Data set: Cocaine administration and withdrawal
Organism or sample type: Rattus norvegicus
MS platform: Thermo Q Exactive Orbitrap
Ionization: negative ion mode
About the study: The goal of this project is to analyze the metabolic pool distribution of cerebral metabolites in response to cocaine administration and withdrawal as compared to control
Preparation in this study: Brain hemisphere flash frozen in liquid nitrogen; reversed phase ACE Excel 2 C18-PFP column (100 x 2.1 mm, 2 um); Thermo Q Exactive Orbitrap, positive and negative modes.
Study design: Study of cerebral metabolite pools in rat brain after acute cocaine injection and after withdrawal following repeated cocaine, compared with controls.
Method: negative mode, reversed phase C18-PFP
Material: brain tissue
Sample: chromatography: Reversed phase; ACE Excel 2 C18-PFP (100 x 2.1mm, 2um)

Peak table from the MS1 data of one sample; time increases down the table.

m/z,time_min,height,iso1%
929.7,6.22,1.3e4,-
719.6,6.22,1.2e4,-
967.1,6.22,1.1e4,-
730.5,6.22,9.6e3,-
872.4,6.22,9.4e3,-
963.5,6.22,8.8e3,-
582.4,6.22,7.6e3,-
973.8,6.22,6.5e3,-
687.6,6.22,4.7e4,55
864.5,6.22,2.9e4,47
425.3,6.22,2.0e4,31
184.1,6.22,2.0e4,-
928.0,6.22,1.4e4,-
882.2,6.22,1.4e4,-
900.0,6.22,1.3e4,-
857.2,6.22,1.2e4,-
960.8,6.22,1.1e4,-
946.2,6.22,7.2e3,-
933.6,6.22,7.0e3,-
823.9,6.23,1.8e4,-
994.6,6.23,1.3e4,-
791.6,6.23,1.3e4,-
738.5,6.23,1.3e4,65
984.4,6.23,1.2e4,-
771.9,6.23,1.1e4,-
835.8,6.23,1.1e4,-
927.2,6.23,1.0e4,-
923.2,6.23,9.8e3,-
770.7,6.23,9.2e3,-
605.8,6.23,7.5e3,-
974.4,6.23,7.0e3,-
788.5,6.23,6.8e3,-
894.5,6.23,6.6e3,-
932.9,6.23,6.5e3,-
809.9,6.24,2.8e4,-
821.5,6.24,2.5e4,-
352.7,6.24,2.0e4,-
842.5,6.24,2.0e4,-
797.8,6.24,1.9e4,-
938.0,6.24,1.8e4,-
939.2,6.24,1.8e4,61
918.9,6.24,1.3e4,-
942.1,6.24,1.2e4,-
970.0,6.24,1.1e4,-
924.4,6.24,1.1e4,-
396.2,6.24,1.1e4,-
928.4,6.24,1.0e4,-
854.5,6.24,8.4e3,-
868.3,6.24,8.1e3,-
480.6,6.24,8.1e3,-
326.8,6.24,7.5e3,-
955.7,6.24,7.4e3,-
805.5,6.24,7.1e3,-
619.3,6.24,6.5e3,-
397.9,6.25,5.3e4,-
373.1,6.25,4.1e4,37
372.4,6.25,3.5e4,-
897.3,6.25,2.7e4,73
980.3,6.25,2.0e4,-
970.9,6.25,1.5e4,-
800.2,6.25,1.4e4,-
911.8,6.25,1.3e4,-
941.0,6.25,1.3e4,-
964.3,6.25,1.2e4,-
986.7,6.25,1.2e4,-
348.7,6.25,9.3e3,-
968.0,6.25,9.3e3,-
993.3,6.25,8.9e3,-
917.0,6.25,7.4e3,-
438.8,6.25,7.0e3,-
796.2,6.25,6.8e3,-
372.8,6.25,5.8e4,27
339.4,6.25,4.1e4,22
185.0,6.25,1.8e4,-
982.6,6.25,1.7e4,33
286.5,6.25,9.4e3,-
949.7,6.25,9.0e3,-
945.9,6.25,8.2e3,-
951.6,6.25,7.8e3,-
733.6,6.25,7.7e3,-
934.4,6.25,7.6e3,-
965.7,6.25,7.5e3,-
880.5,6.25,7.4e3,-
956.7,6.25,7.2e3,-
783.6,6.25,7.1e3,-
734.7,6.25,6.9e3,-
329.1,6.26,2.8e4,-
250.8,6.26,2.5e4,-
167.0,6.26,1.3e4,-
975.9,6.26,1.3e4,-
189.0,6.26,1.3e4,-
962.5,6.26,1.2e4,-
843.8,6.26,9.8e3,-
990.8,6.26,9.5e3,41
711.4,6.26,7.8e3,-
401.0,6.27,5.2e4,10
356.7,6.27,3.3e4,-
440.6,6.27,2.8e4,-
484.7,6.27,2.6e4,-
272.8,6.27,2.3e4,-
115.0,6.27,2.1e4,-
506.9,6.27,1.8e4,-
824.8,6.27,1.3e4,-
454.6,6.27,8.5e3,-
206.7,6.27,7.7e3,-
145.0,6.28,1.8e4,-
612.9,6.28,1.5e4,-
348.1,6.28,1.1e4,-
590.5,6.28,9.7e3,60
389.5,6.28,8.9e3,-
264.7,6.28,8.7e3,-
228.9,6.28,1.5e4,-
439.9,6.28,9.5e3,-
436.9,6.28,8.9e3,-
254.3,6.29,6.7e3,-
522.3,6.30,1.2e4,28
101.0,6.31,1.4e4,-
334.8,6.32,2.0e4,-
350.7,6.32,7.2e3,-
95.0,6.44,9.0e3,-
